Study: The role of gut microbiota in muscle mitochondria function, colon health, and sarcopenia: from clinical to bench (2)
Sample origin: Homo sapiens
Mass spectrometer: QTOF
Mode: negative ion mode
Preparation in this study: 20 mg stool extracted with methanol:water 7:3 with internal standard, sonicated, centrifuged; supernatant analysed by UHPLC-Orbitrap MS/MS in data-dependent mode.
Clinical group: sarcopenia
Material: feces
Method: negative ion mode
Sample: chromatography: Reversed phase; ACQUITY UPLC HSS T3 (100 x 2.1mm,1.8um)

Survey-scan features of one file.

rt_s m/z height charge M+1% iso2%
576 194.989 2.6e2 - - -
577 363.230 1.6e3 - - -
577 365.227 6.3e2 - - -
577 154.946 3.9e2 - - -
578 249.185 1.0e3 - - -
578 331.203 4.4e2 - - -
578 612.893 3.0e2 - - -
578 323.235 4.0e2 - - -
579 347.279 8.8e2 - - -
580 377.229 4.4e2 - - -
581 227.201 4.5e2 - - -
581 119.948 3.7e2 - - -
581 371.279 3.4e2 - - -
581 535.308 1.7e3 1 36 -
582 432.277 6.2e2 - - -
582 174.966 2.6e2 - - -
582 311.168 2.5e2 - - -
582 249.964 2.5e2 - - -
583 236.816 4.1e2 - - -
584 378.240 4.0e2 - - -
585 405.259 9.0e2 - - -
585 342.264 8.5e2 - - -
585 555.297 6.8e2 - - -
585 442.188 5.3e2 - - -
585 433.247 4.6e2 - - -
585 435.247 3.8e2 - - -
585 460.267 9.0e2 1 31 -
585 983.989 3.4e2 - - -
586 457.292 4.4e2 - - -
586 234.819 1.0e3 - - -
586 154.946 4.1e2 - - -
586 269.211 3.6e2 - - -
587 253.794 5.5e2 - - -
587 770.861 3.7e2 - - -
588 435.233 4.4e2 - - -
588 381.261 1.0e3 - - -
589 174.968 2.6e2 - - -
590 612.893 2.6e2 - - -
590 97.931 1.1e3 - - -
591 821.354 1.7e3 1 60 -
591 216.853 1.5e3 - - -
591 599.523 1.3e3 1 32 -
591 381.172 1.3e3 - - -
591 357.216 1.2e3 - - -
591 439.175 8.8e2 - - -
591 463.181 8.1e2 - - -
591 499.109 7.6e2 - - -
591 721.430 7.6e2 - - -
591 83.931 5.8e2 - - -
591 541.318 5.1e2 - - -
591 460.099 4.8e2 - - -
591 82.954 4.3e2 - - -
591 217.854 4.3e2 - - -
591 265.147 3.0e2 - - -
591 442.190 3.9e2 - - -
591 199.850 3.7e2 - - -
591 113.926 3.2e2 - - -
592 484.160 7.0e2 - - -
592 138.890 6.8e2 - - -
592 385.239 6.0e2 - - -
592 162.913 4.7e2 - - -
592 462.095 4.3e2 - - -
595 363.230 9.2e2 - - -
595 295.264 8.4e2 - - -
595 422.198 6.6e2 - - -
596 373.273 8.7e2 - - -
596 201.906 6.8e2 - - -
596 322.274 6.2e2 - - -
596 696.555 4.3e2 - - -
596 365.228 4.1e2 - - -
597 397.295 5.1e2 - - -
597 980.011 3.3e2 - - -
598 536.466 4.0e2 - - -
598 101.002 3.3e2 - - -
598 141.016 3.4e2 - - -
600 227.201 5.1e2 - - -
601 174.967 3.2e2 - - -
601 225.185 8.1e2 - - -
601 481.297 3.1e2 - - -
601 209.948 3.0e2 - - -
602 499.308 3.4e2 - - -
602 541.318 3.1e2 - - -
602 271.226 7.4e2 - - -
602 265.147 7.1e2 - - -
605 395.279 8.4e2 - - -
605 333.219 8.0e2 - - -
605 382.219 4.3e2 - - -
605 212.910 4.2e2 - - -
606 467.313 2.9e2 - - -
606 379.245 4.3e2 - - -
606 213.186 4.2e2 - - -
606 387.274 2.9e2 - - -
607 494.331 4.6e2 - - -
607 209.949 3.3e2 - - -
607 153.868 1.3e3 - - -
607 256.845 2.5e2 - - -
608 255.790 6.5e2 - - -
609 253.793 7.7e2 - - -
609 155.865 1.0e3 - - -
611 248.903 3.3e2 - - -
612 251.201 1.4e3 - - -
612 236.816 2.9e2 - - -
613 786.838 3.0e2 - - -
614 768.861 4.3e2 - - -
614 162.839 4.0e2 - - -
615 363.229 5.3e2 - - -
616 387.274 7.0e2 - - -
617 59.015 1.5e3 - - -
617 983.989 3.4e2 - - -
617 339.290 3.2e2 - - -
617 439.214 5.9e2 - - -
618 174.967 2.8e2 - - -
620 373.295 4.5e2 - - -
620 255.791 3.2e2 - - -
621 499.308 6.8e2 - - -
622 253.794 4.3e2 - - -
623 358.295 1.3e3 1 26 -
623 389.245 1.0e3 - - -
624 413.289 1.4e3 - - -
624 301.216 5.3e2 - - -
624 361.270 4.8e2 - - -
624 391.243 4.3e2 - - -
624 114.989 3.1e2 - - -
625 373.294 4.7e2 - - -
625 349.250 3.2e2 - - -
627 277.253 5.1e2 - - -
627 190.944 2.9e2 - - -
628 437.198 8.1e2 - - -
629 101.925 4.3e2 - - -
629 615.496 4.4e2 - - -
629 162.914 3.2e2 - - -
630 253.793 5.7e2 - - -
630 212.910 5.7e2 - - -
631 239.201 4.1e2 - - -
631 248.903 3.7e2 - - -
632 114.990 3.2e2 - - -
632 786.838 3.0e2 - - -
633 413.289 1.7e3 1 25 -
634 285.242 5.8e2 - - -
634 199.850 4.9e2 - - -
635 347.235 3.9e2 - - -
635 235.820 3.1e2 - - -
636 84.938 3.2e2 - - -
637 227.201 1.3e3 - - -
637 983.990 3.4e2 - - -
642 654.306 2.7e2 - - -
643 599.365 6.7e2 - - -
645 327.232 4.7e2 - - -
646 303.232 7.4e2 - - -
646 786.838 2.5e2 - - -
647 161.881 3.9e2 - - -
650 353.141 7.7e2 - - -
650 162.913 7.0e2 - - -
650 258.863 2.8e2 - - -
650 413.245 1.4e3 1 33 43
650 101.925 5.3e2 - - -
650 84.938 4.4e2 - - -
650 415.214 4.4e2 - - -
651 160.938 4.7e2 - - -
652 195.810 3.3e2 - - -
652 174.967 3.1e2 - - -
656 364.938 7.0e2 - - -
656 114.990 2.6e2 - - -
656 155.865 3.5e2 - - -
656 325.183 3.0e2 - - -
657 455.351 1.1e3 1 37 -
657 153.868 4.5e2 - - -
658 268.953 9.6e2 - - -
658 113.926 6.3e2 - - -
658 241.216 4.4e2 - - -
658 786.838 2.8e2 - - -
658 235.820 5.2e2 - - -
658 386.235 3.1e2 - - -
659 236.816 6.8e2 - - -
659 299.906 2.9e2 - - -
662 329.247 6.7e2 - - -
662 180.842 5.3e2 - - -
662 441.230 8.5e2 - - -
662 83.931 4.1e2 - - -
662 86.955 4.0e2 - - -
663 156.944 1.6e3 - - -
663 118.927 1.5e3 - - -
663 365.245 1.3e3 - - -
663 529.118 1.2e3 1 55 -
663 84.939 1.0e3 - - -
663 555.134 1.0e3 1 38 -
663 258.864 9.3e2 - - -
663 97.931 8.5e2 - - -
663 377.281 8.3e2 - - -
663 199.850 8.1e2 - - -
663 340.866 7.1e2 - - -
663 311.168 6.2e2 - - -
663 377.163 6.1e2 - - -
663 178.843 5.0e2 - - -
663 82.954 4.7e2 - - -
663 190.944 3.0e2 - - -
663 481.224 1.3e3 1 38 -
664 417.275 7.9e2 - - -
664 581.147 6.2e2 - - -
664 419.273 3.5e2 - - -
